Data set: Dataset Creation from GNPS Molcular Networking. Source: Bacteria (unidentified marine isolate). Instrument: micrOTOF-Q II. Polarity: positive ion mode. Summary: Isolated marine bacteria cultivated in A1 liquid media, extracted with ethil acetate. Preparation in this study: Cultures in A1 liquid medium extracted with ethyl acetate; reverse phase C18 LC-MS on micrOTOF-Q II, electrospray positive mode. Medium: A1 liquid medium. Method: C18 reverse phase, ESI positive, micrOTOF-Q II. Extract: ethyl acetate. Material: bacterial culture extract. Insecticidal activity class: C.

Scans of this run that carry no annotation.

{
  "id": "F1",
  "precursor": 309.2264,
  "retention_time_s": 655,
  "Mz": [91.0513,99.0769,105.0740,107.0585,112.0686,117.0830,119.0994,121.0861,122.0607,130.0644,147.0743,176.0979,265.1148,275.2239,281.0979,291.1715,292.0996,293.0814,293.2052,295.0914,306.2043,307.1273],
  "rel": [43.9,59.3,55.4,53.1,40.0,41.5,41.5,60.0,34.6,63.1,34.6,41.5,90.0,37.7,49.2,36.9,34.6,63.1,100.0,46.9,64.6,45.4]
}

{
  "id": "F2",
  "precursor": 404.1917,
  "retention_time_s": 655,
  "Mz": [108.0830,123.0767,130.0638,249.0993,250.1036,271.1024,275.1134,277.1280,278.1206,282.0941,283.1156,285.0857,290.1323,291.1346,301.1266,303.1013,319.1441,320.1251,334.0974,388.1411,402.2018,404.1942],
  "rel": [2.5,2.5,6.5,3.2,3.4,2.8,7.3,5.3,2.2,2.5,2.5,2.9,2.3,2.5,8.0,6.6,21.9,4.1,2.3,3.1,3.3,100.0]
}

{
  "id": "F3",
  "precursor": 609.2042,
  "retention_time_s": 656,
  "Mz": [128.0465,129.0482,130.0639,274.0957,281.1003,282.1073,307.1442,316.1227,334.1069,341.1158,352.1157,372.1398,383.1617,410.1327,436.1566,437.1388,438.1420,460.0999,475.2000,476.1494,607.2508,609.1987],
  "rel": [12.1,6.0,4.7,5.1,10.3,21.4,4.7,7.1,4.9,4.5,5.2,6.0,4.7,5.7,6.9,40.7,10.4,4.6,5.4,5.0,7.6,100.0]
}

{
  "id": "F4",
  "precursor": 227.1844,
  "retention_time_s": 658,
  "Mz": [85.0342,86.0843,87.0984,91.0521,96.0813,98.0903,103.0415,108.0871,111.0756,112.0953,114.0883,115.0885,116.0556,117.0609,125.0541,126.0964,128.1008,136.0965,139.0529,154.1545,182.1691,199.1814],
  "rel": [6.2,15.4,6.0,19.4,6.2,36.6,5.5,6.2,13.9,5.3,100.0,15.7,8.2,5.7,5.5,10.5,5.8,7.1,6.0,32.2,8.3,5.8]
}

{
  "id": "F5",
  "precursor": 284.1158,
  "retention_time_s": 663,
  "Mz": [91.0452,94.9730,97.0676,107.0426,108.0482,111.0385,115.0526,116.0456,118.0606,130.0658,132.0500,140.0526,141.1014,143.0605,155.0526,255.0925,256.0979,257.0954,264.1027,266.1202,282.0942,284.1165],
  "rel": [1.2,1.1,1.1,1.2,1.8,1.1,11.8,3.4,1.7,3.2,1.3,2.1,1.7,1.4,1.4,3.3,5.7,1.6,1.6,1.5,4.4,100.0]
}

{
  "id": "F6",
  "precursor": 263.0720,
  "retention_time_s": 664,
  "Mz": [103.0474,105.0427,107.0453,107.0856,108.0774,112.0287,112.0650,115.0560,120.0751,127.0152,128.0351,130.0601,136.0624,137.0348,144.1553,230.0767,261.1422],
  "rel": [26.9,13.9,13.4,10.9,29.3,22.4,26.9,23.9,100.0,17.4,19.9,35.8,21.9,15.9,11.9,13.9,26.4]
}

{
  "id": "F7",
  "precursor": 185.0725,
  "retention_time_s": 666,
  "Mz": [100.0257,102.0423,103.0488,111.0228,113.0362,114.0389,115.0492,116.0536,117.0545,117.9783,128.0575,130.0644,138.0274,139.0392,140.0463,141.0521,145.0444,155.0518,157.0635,166.0499,167.0583,185.0704],
  "rel": [3.9,6.3,51.3,3.4,100.0,46.4,38.8,8.8,7.3,4.7,4.3,21.9,3.8,3.8,70.7,23.3,3.8,3.7,5.5,5.2,5.4,18.3]
}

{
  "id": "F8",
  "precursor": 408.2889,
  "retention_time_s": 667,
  "Mz": [105.0646,106.0677,108.0489,117.0624,120.0773,121.0829,122.1071,130.0541,266.0690,280.0733,282.1043,289.0777,294.0764,300.1307,319.1023,333.1234,348.2192,370.2320,371.2381,372.2479,406.2186,408.2856],
  "rel": [1.9,1.7,1.3,1.4,10.8,3.0,1.4,1.8,1.1,1.0,1.0,1.0,1.0,2.4,1.2,1.1,1.0,1.0,1.2,1.0,2.2,100.0]
}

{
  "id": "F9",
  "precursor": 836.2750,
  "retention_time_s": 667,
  "Mz": [106.0185,121.0401,264.0819,273.0909,274.0970,313.1254,353.0940,363.1330,366.1638,388.2287,390.1535,395.0784,401.1746,425.0921,434.1327,441.1301,495.2391,527.2062,643.2184,644.2365,645.2214,836.2709],
  "rel": [20.2,26.6,21.0,21.0,22.6,26.2,23.8,21.4,20.6,21.4,19.8,20.6,20.2,21.4,22.6,20.6,22.2,22.2,33.5,58.4,22.2,100.0]
}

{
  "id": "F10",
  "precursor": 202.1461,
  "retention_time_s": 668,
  "Mz": [86.0863,91.0554,94.0615,98.0876,102.0549,103.0498,107.0834,115.9799,118.0254,127.0576,129.9448,131.0634,131.9044,132.1060,144.0630,186.0470],
  "rel": [37.7,27.9,13.9,40.2,44.3,32.8,26.2,39.4,25.4,37.7,26.2,19.7,9.8,100.0,48.4,33.6]
}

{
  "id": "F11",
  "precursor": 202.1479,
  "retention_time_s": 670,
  "Mz": [86.0903,89.0316,98.0932,103.0603,114.1094,115.0514,116.0466,117.0611,132.1010,133.1028,134.0036,134.1622,152.0452,154.0636,172.8213],
  "rel": [31.0,7.1,13.1,5.3,3.9,42.7,8.2,13.3,100.0,22.0,3.7,1.4,8.6,10.8,3.1]
}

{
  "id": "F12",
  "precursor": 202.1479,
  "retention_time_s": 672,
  "Mz": [86.0886,90.9837,92.0408,93.0565,95.0102,100.0743,102.0503,113.0486,115.0515,116.0472,117.0577,118.0523,120.0458,128.0505,132.1006,133.1029,136.0558,137.9903,141.0529,142.0720,144.0588,183.0810],
  "rel": [15.4,8.4,6.2,8.0,7.1,9.5,7.5,6.9,6.4,13.0,15.0,8.2,20.8,8.2,100.0,6.9,3.8,3.1,8.6,7.1,7.1,3.7]
}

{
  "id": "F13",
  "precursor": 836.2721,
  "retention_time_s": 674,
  "Mz": [94.0566,106.0289,137.0226,286.1329,293.1302,295.1048,326.0850,347.1375,348.1439,351.0578,400.1635,415.4289,444.1386,492.1671,499.1741,502.1940,643.2370,644.2122,659.2293,660.2181,689.2255,836.2687],
  "rel": [12.9,15.4,17.9,12.7,12.9,15.2,13.2,14.9,25.1,13.2,23.9,12.7,12.9,13.4,14.4,13.9,33.8,21.4,41.8,21.6,12.4,100.0]
}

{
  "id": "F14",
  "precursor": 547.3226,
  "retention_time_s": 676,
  "Mz": [136.0588,137.0436,273.1007,275.0984,298.1205,324.0785,345.1215,349.1029,350.0995,378.2528,396.2703,413.2726,416.1478,446.2739,459.1315,477.1574,485.3138,529.2873,532.2919,544.1761,545.1853,547.3182],
  "rel": [24.5,4.7,3.4,4.2,3.2,4.6,3.9,3.3,2.9,2.7,6.3,3.0,3.8,3.9,3.3,3.8,4.6,3.9,3.1,5.7,24.5,100.0]
}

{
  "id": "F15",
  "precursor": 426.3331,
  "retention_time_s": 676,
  "Mz": [93.0678,103.0523,107.0736,121.0997,126.1203,130.0586,150.0327,154.0641,262.0864,268.1185,269.1213,283.1180,286.1224,337.0977,357.1414,384.1664,391.1871,407.1970,408.2132,410.3134,424.1760,426.3326],
  "rel": [1.6,1.6,2.2,1.7,7.7,4.8,1.5,1.6,2.7,1.5,1.5,1.6,1.5,1.7,1.8,1.9,1.5,1.9,2.8,1.7,4.8,100.0]
}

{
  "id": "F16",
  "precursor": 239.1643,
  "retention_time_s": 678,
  "Mz": [95.0460,103.0495,107.0557,108.0708,115.0537,123.0412,124.0477,128.0532,129.0521,130.0608,131.0696,140.0469,141.0614,154.0657,155.0700,159.0654,161.0432,170.0699,181.0768,182.0828,183.0776,195.0850],
  "rel": [22.5,8.5,4.6,5.0,79.2,11.5,8.6,17.0,7.1,38.1,10.6,20.3,9.6,100.0,35.2,5.3,6.8,4.6,31.4,91.3,6.5,5.8]
}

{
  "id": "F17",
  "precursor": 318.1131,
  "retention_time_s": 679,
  "Mz": [91.0532,99.0792,104.0509,107.0436,108.0629,120.0802,130.0680,131.0549,163.0861,258.1567,259.1016,261.1779,265.1092,270.0684,271.0903,272.0725,274.1117,275.7248,290.1079,299.1183,301.1248,316.1144],
  "rel": [57.8,33.1,32.4,30.3,35.9,59.1,46.5,46.5,41.6,34.5,33.8,40.1,31.0,54.3,63.4,37.3,31.0,35.2,38.0,90.9,39.5,100.0]
}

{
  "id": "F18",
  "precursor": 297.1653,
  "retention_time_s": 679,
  "Mz": [91.0506,103.0496,105.0590,107.0475,108.0409,115.0496,119.0326,130.0619,133.0936,144.0864,151.0916,169.0833,251.0800,261.0567,263.1042,265.0625,277.0774,278.1174,280.1403,281.1595,288.1274,295.1075],
  "rel": [48.9,45.5,51.1,73.3,46.6,50.0,38.9,65.5,58.9,46.6,46.6,40.0,53.3,46.6,40.0,42.2,43.3,100.0,80.0,55.5,85.5,54.4]
}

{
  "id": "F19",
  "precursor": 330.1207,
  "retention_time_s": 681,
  "Mz": [104.0433,105.0493,107.0427,110.0632,256.0850,257.0955,267.0802,268.0977,269.0924,270.1005,271.1075,272.1080,276.1995,282.0991,283.1019,284.1204,285.1083,287.1418,294.1065,311.0981,328.2004,330.1228],
  "rel": [1.1,1.3,1.1,0.9,4.5,1.4,1.7,1.3,2.9,18.8,17.1,4.4,1.0,1.2,3.1,9.3,1.2,1.4,1.5,1.0,2.5,100.0]
}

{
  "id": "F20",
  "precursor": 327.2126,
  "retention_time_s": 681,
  "Mz": [91.0406,98.0899,107.0748,111.0543,120.0456,176.1530,256.0900,268.2064,269.0845,270.1023,271.1125,273.1917,274.2027,280.1093,281.1126,283.0987,284.1153,285.0852,291.1215,292.1777,311.1276,325.1858],
  "rel": [9.4,8.6,8.9,8.3,15.4,9.6,32.3,7.8,13.0,54.1,31.2,10.9,7.6,8.6,12.3,23.2,14.9,9.4,8.0,9.1,21.3,100.0]
}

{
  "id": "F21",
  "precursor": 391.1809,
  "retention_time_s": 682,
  "Mz": [107.0474,108.0390,118.0635,130.0732,135.0436,266.1257,284.1368,296.1268,297.1419,308.2620,328.1259,336.2424,346.1265,353.2795,354.2619,354.3855,355.2502,373.1381,374.1552,375.1055,376.1678,389.1706],
  "rel": [57.3,72.0,35.0,76.4,35.0,53.5,100.0,51.6,69.4,36.9,94.3,37.6,63.1,43.3,83.5,42.7,45.9,51.6,54.8,36.9,47.8,59.9]
}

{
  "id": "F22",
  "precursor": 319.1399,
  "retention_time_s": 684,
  "Mz": [94.0576,100.0681,103.0508,105.0418,106.0504,107.0283,117.0701,118.0615,123.0779,132.0573,136.0556,178.0614,261.1446,267.2124,273.1351,274.1357,275.1387,278.1859,299.0987,302.1161,317.1282,319.1423],
  "rel": [2.4,2.5,2.7,43.5,4.2,2.6,3.3,4.2,3.5,5.8,4.3,6.4,2.7,3.0,100.0,21.8,7.7,2.4,3.4,2.7,5.2,30.1]
}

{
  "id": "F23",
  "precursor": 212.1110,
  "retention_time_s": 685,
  "Mz": [93.0758,95.0802,96.0877,98.0583,103.0516,104.0556,107.0793,108.0753,110.0836,113.0621,114.0352,115.0510,116.0525,117.0642,126.0303,129.0392,130.0598,136.0916,139.0478,155.0845,167.0690,169.0818],
  "rel": [14.2,18.6,11.7,41.5,31.5,12.5,17.8,16.5,11.5,21.4,19.1,100.0,37.4,12.5,11.2,11.7,53.4,19.6,14.0,14.5,22.4,12.2]
}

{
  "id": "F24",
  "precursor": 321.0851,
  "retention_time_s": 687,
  "Mz": [103.0535,105.0486,107.0569,111.9878,116.0544,118.0644,129.9906,130.0663,132.0554,136.0478,137.0390,144.0949,158.0638,257.0760,262.0817,272.9522,273.1237,274.1321,275.0801,276.0870,277.0866,321.0881],
  "rel": [10.5,11.5,7.1,12.5,5.3,13.8,18.6,8.5,5.2,4.9,4.2,4.3,4.2,15.4,11.7,5.3,32.7,8.7,100.0,6.4,7.0,13.8]
}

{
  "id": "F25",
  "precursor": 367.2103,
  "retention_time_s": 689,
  "Mz": [93.0577,102.0620,105.0798,130.0648,156.0402,253.1501,261.0744,276.1945,283.1239,294.1977,305.2219,322.1158,330.2298,333.2218,348.1669,348.2603,349.2174,350.1476,351.1239,360.0708,365.1271,367.2051],
  "rel": [2.8,2.8,4.2,7.4,2.9,5.5,4.4,5.4,2.9,3.8,2.8,2.8,15.2,3.2,5.6,4.8,4.6,2.8,3.9,2.7,7.9,100.0]
}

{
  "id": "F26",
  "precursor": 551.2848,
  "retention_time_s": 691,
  "Mz": [105.0450,122.0685,130.0575,263.1850,273.1119,282.1046,296.1218,301.1283,308.1069,371.1428,389.1562,412.1438,416.2286,438.1929,491.2313,523.2836,531.2819,534.2128,534.2975,536.2522,548.3309,549.2490],
  "rel": [26.0,23.0,46.0,23.0,59.6,22.3,26.8,32.1,21.9,24.5,26.8,33.2,21.1,77.4,21.9,76.6,35.5,25.7,24.5,21.1,29.1,100.0]
}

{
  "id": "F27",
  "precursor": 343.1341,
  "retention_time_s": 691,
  "Mz": [91.0541,95.0504,97.0269,98.1095,109.0370,117.0514,120.0724,126.0321,130.0638,131.0800,143.0718,256.1302,266.0634,291.1856,294.1098,297.0729,307.1505,308.1145,322.1017,325.1457,335.0597,341.1640],
  "rel": [34.6,46.8,36.5,34.0,35.3,36.5,40.4,40.4,100.0,35.9,35.9,33.3,42.3,62.2,63.4,39.8,53.9,43.6,37.2,54.5,42.3,68.6]
}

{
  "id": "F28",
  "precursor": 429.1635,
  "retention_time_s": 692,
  "Mz": [98.0927,125.1216,128.0432,130.0618,146.0581,260.1970,261.1116,274.1823,277.2177,279.0700,285.1086,288.1149,288.2235,296.1928,308.1623,313.0808,385.1302,400.1351,410.1141,412.3096,414.2096,427.2593],
  "rel": [100.0,24.2,34.0,22.9,32.1,26.0,22.6,25.4,25.1,21.1,47.1,29.4,25.1,32.4,33.0,24.8,30.0,26.6,22.3,93.0,19.9,49.9]
}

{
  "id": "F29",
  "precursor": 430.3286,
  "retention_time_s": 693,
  "Mz": [91.0482,98.0953,107.0476,110.0925,120.0649,130.0613,260.1024,260.1878,269.0990,277.2054,288.2299,302.2418,342.1155,343.1890,384.3338,385.1869,412.3351,413.3329,414.2251,428.2277,428.3366,430.3290],
  "rel": [1.8,6.8,1.1,1.5,1.2,2.6,1.2,1.2,1.0,0.8,1.8,1.6,0.9,1.0,0.9,0.9,1.7,0.9,0.9,2.1,2.3,100.0]
}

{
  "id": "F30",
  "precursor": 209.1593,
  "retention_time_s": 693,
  "Mz": [91.0475,92.0561,93.0634,95.0792,98.0526,100.0742,103.0584,105.0626,107.0799,109.0870,111.0780,114.0878,115.0505,115.9542,119.0807,121.0877,128.0331,141.0616,149.1401,150.0911,167.0685,192.1104],
  "rel": [60.2,30.5,15.9,18.1,38.1,17.7,32.3,28.8,79.2,35.0,14.2,15.5,100.0,18.1,18.6,13.3,17.7,15.5,14.2,15.5,16.8,15.5]
}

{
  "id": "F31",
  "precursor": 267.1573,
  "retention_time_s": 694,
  "Mz": [91.0456,92.0548,103.0526,104.0540,105.0558,108.0630,113.0503,115.0648,117.0651,118.0567,120.0493,123.0868,124.0856,127.0231,128.0459,129.0733,130.0664,135.0946,139.0861,147.0873,154.0586,206.0812],
  "rel": [52.0,28.7,100.0,17.3,20.7,24.0,23.3,36.0,25.3,28.7,20.7,65.4,32.7,32.0,67.4,44.7,40.7,31.3,24.0,42.0,60.0,28.7]
}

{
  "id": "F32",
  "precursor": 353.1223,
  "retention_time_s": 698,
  "Mz": [96.0845,103.0585,105.0399,120.0795,130.0562,136.0523,263.1004,277.1042,289.1164,294.2286,298.1581,305.1194,307.1164,308.1107,310.1194,331.0363,334.1673,335.1411,335.2355,336.1877,351.2065,353.1250],
  "rel": [5.6,4.2,19.1,8.6,4.3,4.0,4.3,5.8,6.7,4.1,4.8,3.7,100.0,15.6,4.5,3.7,3.8,3.7,5.3,5.0,7.0,44.4]
}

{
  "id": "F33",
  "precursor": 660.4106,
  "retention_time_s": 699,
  "Mz": [98.0962,108.0463,273.0947,319.0875,341.1454,342.1435,367.2140,380.3377,381.3364,398.3371,542.3796,658.1973,658.3279,660.4080],
  "rel": [2.7,0.8,0.5,0.7,1.7,1.1,0.8,0.9,0.6,1.4,0.9,0.5,0.7,100.0]
}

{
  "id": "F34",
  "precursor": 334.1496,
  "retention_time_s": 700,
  "Mz": [95.0070,103.0503,105.0635,129.0559,130.0611,131.0663,132.0795,158.0617,171.0705,261.1402,263.0890,266.1900,290.1946,291.1003,292.1609,298.1053,299.0981,307.1081,316.0988,317.1137,317.2120,332.1607],
  "rel": [3.3,20.3,9.0,5.3,100.0,12.2,4.3,5.3,3.3,3.3,6.3,3.5,3.8,4.7,4.4,12.0,9.5,6.4,5.4,5.3,3.4,5.1]
}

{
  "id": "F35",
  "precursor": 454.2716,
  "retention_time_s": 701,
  "Mz": [107.0438,111.0402,130.0785,256.1308,261.2056,303.1331,315.1467,316.0891,321.1361,337.1040,362.0878,364.0856,378.2641,379.2696,392.2744,435.1440,435.2537,436.2497,437.1462,438.2624,452.2982,454.2657],
  "rel": [6.4,6.3,6.2,7.2,6.8,18.2,8.9,7.8,6.4,7.2,8.0,6.5,12.2,6.6,11.1,9.4,12.2,8.1,8.5,6.8,46.9,100.0]
}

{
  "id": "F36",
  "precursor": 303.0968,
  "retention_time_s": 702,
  "Mz": [89.0335,91.0491,94.0208,95.0462,103.0502,106.0598,107.0504,112.0409,119.0508,136.0804,140.0239,143.0740,156.0885,255.0926,257.0959,258.0910,259.0977,267.1957,275.1156,285.0920,286.0989,301.1593],
  "rel": [13.8,42.0,13.9,9.6,12.1,10.7,13.5,38.6,48.3,12.4,9.7,8.8,10.1,7.4,100.0,30.8,9.0,13.0,18.4,12.1,12.0,9.7]
}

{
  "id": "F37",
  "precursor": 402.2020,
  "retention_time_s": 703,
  "Mz": [106.0524,125.0684,144.0733,277.2191,278.2128,282.1639,284.1210,285.1003,292.1057,298.1522,302.1347,322.1437,340.1602,358.1665,359.1780,366.1827,367.1445,384.1224,384.2472,385.1887,400.1822,400.3052],
  "rel": [19.0,39.9,12.9,16.4,10.7,10.7,11.3,9.2,9.5,100.0,10.4,14.7,30.5,39.6,19.8,13.1,12.3,13.4,11.1,11.6,21.9,18.1]
}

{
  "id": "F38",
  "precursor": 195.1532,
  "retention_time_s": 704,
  "Mz": [93.0502,98.0611,100.0250,107.0652,108.0660,109.0790,118.0699,119.0511,120.0461,121.0635,123.0645,125.0721,125.9991,128.9738,134.0907,135.0865,141.0492,153.0960,177.1452],
  "rel": [42.6,62.1,12.0,36.1,100.0,39.8,30.6,31.5,20.4,50.9,46.3,52.8,50.0,25.9,30.6,23.1,31.5,38.0,71.3]
}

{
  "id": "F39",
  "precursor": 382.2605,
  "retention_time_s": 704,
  "Mz": [105.0684,259.1995,264.1202,267.0984,277.0857,277.2129,283.1139,284.1133,295.1623,299.1343,322.1387,337.0953,338.1291,345.1927,349.1450,349.2385,364.1376,364.2400,366.1217,367.1142,380.1651,380.2383],
  "rel": [68.6,38.5,34.0,51.9,50.0,100.0,43.6,40.4,35.2,38.5,34.6,51.3,55.1,35.9,35.2,46.8,87.2,60.9,34.0,55.1,89.8,76.3]
}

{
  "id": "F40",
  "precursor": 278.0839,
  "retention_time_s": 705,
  "Mz": [97.0070,98.0048,99.0222,100.0243,101.0189,107.0469,112.0192,113.0288,120.0744,126.0349,127.0366,128.0308,278.0822],
  "rel": [6.5,2.7,22.7,3.4,1.5,1.5,2.5,5.8,1.2,100.0,10.8,3.9,89.3]
}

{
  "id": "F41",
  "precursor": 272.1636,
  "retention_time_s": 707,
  "Mz": [91.0506,93.0349,95.0713,96.0072,103.0539,105.0599,107.0729,109.0702,116.0528,117.0349,119.0527,126.0754,128.0488,130.0644,146.0604,149.1300,158.0629,170.1068,255.0924,256.0982,270.1022,272.1671],
  "rel": [16.4,5.2,6.5,6.8,9.5,8.2,5.8,6.7,5.1,7.5,8.2,7.2,13.5,100.0,5.2,6.1,13.5,5.5,12.0,11.0,4.8,52.2]
}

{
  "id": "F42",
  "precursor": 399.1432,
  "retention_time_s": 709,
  "Mz": [98.0970,106.0522,107.0619,108.0383,109.1178,128.0490,269.1187,271.1300,285.0986,286.1147,291.1771,292.1747,326.1163,334.0792,347.1009,351.1442,354.1343,369.1448,380.2436,382.1530,397.1583,399.1467],
  "rel": [4.5,2.4,2.8,3.0,4.1,16.5,2.5,2.9,4.0,4.4,2.5,2.6,3.2,2.8,2.6,10.1,3.0,2.5,10.9,5.4,15.2,100.0]
}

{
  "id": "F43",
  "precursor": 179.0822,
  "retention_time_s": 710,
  "Mz": [91.0485,93.0222,102.9888,103.0518,104.0446,105.0764,109.0757,114.0159,117.0494,118.0708,120.0868,121.0733,133.9192],
  "rel": [20.0,5.5,4.8,18.6,49.7,100.0,16.6,6.2,58.6,64.8,13.8,28.3,11.7]
}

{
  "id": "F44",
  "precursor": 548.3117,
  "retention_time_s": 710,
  "Mz": [93.0670,108.0389,128.0430,137.0449,278.0726,282.1255,298.0874,315.1102,316.1395,348.1247,365.1071,422.1842,429.2466,512.2711,529.2833,530.2849,531.2455,533.1956,545.3229,546.2421,546.3390,548.3084],
  "rel": [10.7,12.4,12.1,15.3,15.0,11.5,10.4,12.2,13.1,9.7,9.9,10.1,12.7,10.7,9.4,22.8,17.0,9.4,11.8,17.7,14.0,100.0]
}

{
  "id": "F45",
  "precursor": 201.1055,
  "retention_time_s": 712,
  "Mz": [91.0479,102.0368,103.0551,104.0487,105.0339,106.0648,107.0555,112.0782,114.1250,115.0505,117.0543,118.0382,119.0428,120.0491,125.0603,130.0618,131.0516,132.0561,140.0484,154.0622,158.0503,161.0410],
  "rel": [49.1,13.8,100.0,47.8,19.4,18.0,20.1,30.8,18.7,38.7,76.5,55.0,46.0,23.2,12.8,91.7,26.3,15.9,14.2,13.8,15.6,17.7]
}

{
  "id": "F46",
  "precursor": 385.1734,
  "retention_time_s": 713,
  "Mz": [111.0388,120.0612,126.0380,126.0807,130.0423,150.0655,267.1024,270.0984,289.1245,295.1066,303.1490,315.2035,327.1026,337.1180,339.1860,343.1034,351.1925,361.1014,367.1546,368.1673,383.2202,385.1746],
  "rel": [1.4,0.8,1.2,1.0,0.8,0.8,0.8,0.9,0.8,0.8,0.8,1.1,1.3,0.8,1.0,1.0,1.0,0.9,1.7,1.1,5.6,100.0]
}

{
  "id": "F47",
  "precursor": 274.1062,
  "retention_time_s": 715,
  "Mz": [94.0685,95.0154,95.0846,103.0531,104.0454,105.0722,108.0410,109.0922,118.0634,121.0718,128.0488,129.0552,130.0659,131.0731,133.0480,146.0594,174.0582,175.0619,255.1543,261.1186,272.0906,274.1073],
  "rel": [5.4,9.2,7.7,72.0,12.5,6.4,4.1,4.5,10.9,7.8,21.4,7.6,50.8,9.6,4.2,24.5,28.6,6.8,8.0,4.3,8.6,100.0]
}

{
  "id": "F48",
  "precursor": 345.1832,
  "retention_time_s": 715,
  "Mz": [105.0321,111.0787,121.0641,136.0542,143.0725,269.0912,273.1816,275.2000,291.1907,293.2244,298.1773,301.0942,304.1231,305.1061,325.1627,326.1055,326.2015,327.2270,328.1818,329.1116,343.1657,345.1796],
  "rel": [38.2,19.6,30.7,28.9,18.6,33.9,44.3,28.9,37.9,26.1,23.2,28.9,27.1,26.4,22.1,28.6,34.6,34.6,18.9,23.6,28.6,100.0]
}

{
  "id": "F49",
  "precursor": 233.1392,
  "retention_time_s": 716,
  "Mz": [91.0462,93.0501,98.0508,103.0487,105.0404,107.0936,107.9987,109.1081,115.0511,116.0521,116.9568,117.0642,120.0754,121.0874,129.9341,131.0692,143.0864,144.0754,145.0716,173.1100,192.0733],
  "rel": [7.8,13.6,12.2,100.0,18.4,9.6,14.4,19.2,27.7,20.7,6.6,32.8,34.3,19.2,3.3,14.0,12.5,15.5,4.1,13.6,5.2]
}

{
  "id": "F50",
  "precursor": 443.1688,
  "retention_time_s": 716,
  "Mz": [91.0452,121.0211,125.0444,128.0505,259.0830,281.0858,297.1508,299.0785,311.1021,314.1292,316.1982,356.1736,371.2466,372.2568,406.2435,414.0953,420.1219,424.2032,425.2664,426.3303,441.2173,443.1707],
  "rel": [6.5,7.8,6.5,18.6,8.7,6.8,6.7,7.9,7.5,10.3,7.3,6.7,17.0,9.1,7.2,7.2,7.8,11.2,10.9,12.8,14.1,100.0]
}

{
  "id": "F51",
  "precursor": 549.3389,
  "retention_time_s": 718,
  "Mz": [119.0323,130.0403,136.0585,137.0559,271.1069,273.0914,286.1589,289.1264,302.1290,394.2593,396.2701,412.2619,430.2733,431.2828,516.1479,529.1630,530.2669,531.3212,546.4059,547.1802,547.2939,549.3373],
  "rel": [1.8,1.9,16.3,3.5,1.7,2.0,1.7,1.9,1.7,2.5,6.0,1.9,1.8,1.6,1.7,1.8,2.0,3.9,2.7,2.9,2.6,100.0]
}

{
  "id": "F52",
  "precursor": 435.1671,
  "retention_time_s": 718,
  "Mz": [91.0458,120.0837,130.0656,132.0770,143.0673,158.0585,263.1426,275.0911,278.1202,279.1173,287.1029,290.2372,299.1143,309.1156,348.1133,360.1490,380.2798,398.2808,400.2411,401.2106,417.1359,418.2148],
  "rel": [10.2,6.4,21.2,7.2,12.3,10.6,6.7,5.4,100.0,25.0,6.6,7.4,9.9,5.7,7.4,5.6,13.9,6.7,6.3,7.2,6.1,9.2]
}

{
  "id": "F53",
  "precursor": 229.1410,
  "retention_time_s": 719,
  "Mz": [91.0459,92.0523,93.0411,94.0647,95.0597,96.0649,103.0474,104.0439,107.0502,108.0598,113.0719,115.0539,116.0590,117.0583,121.0754,122.0798,123.0899,128.0713,130.0604,131.0726,142.0599,143.0768],
  "rel": [2.5,3.9,2.5,13.1,8.1,10.4,5.4,2.7,100.0,5.8,4.1,17.3,5.5,10.8,50.6,59.1,36.3,2.6,12.5,3.4,5.1,11.6]
}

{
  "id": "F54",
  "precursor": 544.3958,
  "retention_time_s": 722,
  "Mz": [98.0893,283.1872,284.1845,290.0832,296.1277,298.0926,314.2130,339.0983,363.1542,385.2069,398.3394,399.3392,406.1560,412.3149,413.3299,526.2646,527.1849,528.1959,541.2473,542.1832,542.3151,544.3917],
  "rel": [3.4,14.0,3.4,2.5,2.8,2.1,2.2,2.5,2.8,3.1,23.5,6.1,2.3,13.5,3.0,4.1,2.6,2.3,2.2,4.1,4.3,100.0]
}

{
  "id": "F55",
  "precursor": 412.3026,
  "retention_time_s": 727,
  "Mz": [98.0939,102.0567,103.0588,105.0706,109.0889,259.2094,278.1039,284.1743,293.0955,325.2884,350.2559,354.2873,355.0860,368.2885,378.2727,380.2892,394.2541,395.2117,396.1698,396.2876,397.3140,410.2766],
  "rel": [100.0,10.2,7.6,9.0,7.8,6.1,7.9,7.4,6.2,6.1,22.7,15.5,6.5,22.2,22.8,11.5,16.1,8.4,6.0,8.4,7.2,32.4]
}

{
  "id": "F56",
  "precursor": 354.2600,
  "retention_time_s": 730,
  "Mz": [98.0896,102.0452,103.0541,105.0689,107.0871,119.0745,129.0722,133.0974,191.0530,269.0662,293.1129,306.1228,307.1031,308.1415,309.1251,321.0828,332.0915,336.1467,338.0961,343.0973,352.1261,352.1978],
  "rel": [28.7,25.8,32.9,25.1,37.1,29.9,25.1,27.6,34.1,34.1,35.9,41.9,38.3,28.7,37.7,35.9,34.7,47.9,72.4,25.8,100.0,85.7]
}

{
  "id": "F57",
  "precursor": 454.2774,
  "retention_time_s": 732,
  "Mz": [105.0635,110.0558,112.0738,130.0601,262.1029,277.0853,281.1060,284.0833,287.1132,288.1172,293.1452,294.0896,295.1364,341.1050,380.2918,392.2814,394.0981,436.2570,437.2879,452.1674,452.2603,454.2766],
  "rel": [4.8,2.9,2.8,3.9,3.7,3.1,3.3,3.1,3.1,4.3,4.6,4.5,2.9,5.5,3.1,2.7,2.8,19.7,3.4,13.1,10.0,100.0]
}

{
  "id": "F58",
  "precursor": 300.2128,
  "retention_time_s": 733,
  "Mz": [95.0018,113.0556,115.0526,120.0671,128.0526,130.0637,136.0367,146.0490,155.0710,166.1049,249.1866,253.0781,254.1161,255.0898,268.1017,269.1001,271.1297,281.1487,282.1082,283.0989,284.0783,297.1172],
  "rel": [20.2,19.3,19.7,44.5,34.0,76.6,19.7,18.4,18.4,20.2,18.4,26.6,22.0,20.6,46.3,35.3,28.5,33.0,43.6,100.0,18.4,24.8]
}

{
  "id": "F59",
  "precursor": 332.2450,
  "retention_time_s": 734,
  "Mz": [94.0554,95.0763,99.0162,102.0470,120.0755,121.1060,126.0408,130.0657,166.0640,256.0858,268.2249,271.7104,274.1449,285.1107,286.1500,287.1166,288.1104,289.1066,296.2393,299.0769,314.2410,330.1389],
  "rel": [12.8,12.5,13.8,35.8,25.6,12.5,16.7,26.9,12.5,17.2,13.0,13.8,13.0,12.8,13.8,100.0,48.8,14.6,19.8,13.0,15.7,29.8]
}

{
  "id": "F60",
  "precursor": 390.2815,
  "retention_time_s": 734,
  "Mz": [95.0791,102.0504,107.0510,109.0976,120.0629,121.1000,130.0600,284.1352,285.1350,290.2463,300.1201,308.2524,336.2530,352.2643,354.0944,354.2604,355.2633,362.2051,372.1341,372.2772,374.2115,388.1967],
  "rel": [11.2,32.1,13.5,4.8,39.3,4.3,12.8,20.8,5.4,4.4,4.3,10.6,19.1,6.0,5.6,100.0,29.2,15.6,4.5,6.1,4.8,7.3]
}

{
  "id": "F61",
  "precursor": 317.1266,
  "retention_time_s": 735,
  "Mz": [91.0459,95.0826,102.0543,105.0680,107.0412,120.0692,127.0380,128.0491,130.0658,153.0519,154.0625,155.0633,181.0755,182.0818,267.1511,272.1381,274.0941,282.1970,298.1022,300.2046,308.3777,317.1257],
  "rel": [9.2,11.1,6.5,14.9,4.9,8.5,4.8,6.2,11.9,6.9,59.9,18.8,26.7,5.5,5.1,6.7,6.9,13.5,5.5,11.3,10.7,100.0]
}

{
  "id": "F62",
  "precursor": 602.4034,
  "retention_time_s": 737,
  "Mz": [98.0898,111.0329,264.1279,268.1672,281.0744,301.0837,317.1306,320.1135,342.1360,357.1181,358.1305,376.0335,398.3331,416.2375,445.1715,456.1574,485.1496,506.2287,584.2054,585.2393,600.2067,602.3972],
  "rel": [7.3,3.0,3.3,3.3,3.0,4.0,4.8,3.2,5.4,4.4,4.3,3.8,7.7,3.0,3.0,3.6,3.0,3.9,3.9,3.1,6.5,100.0]
}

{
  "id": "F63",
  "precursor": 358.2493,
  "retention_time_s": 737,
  "Mz": [95.0138,97.0543,105.0627,107.0871,109.0835,119.0822,120.0765,130.0659,131.0670,138.0094,142.0630,270.0673,280.1021,299.1244,304.2591,321.1747,323.1260,338.2386,340.2225,341.1054,356.1407,356.2959],
  "rel": [40.4,43.5,69.5,40.4,45.8,53.4,50.4,41.2,40.4,41.2,45.0,44.3,38.1,40.4,38.9,43.5,42.7,39.7,50.4,38.9,100.0,72.5]
}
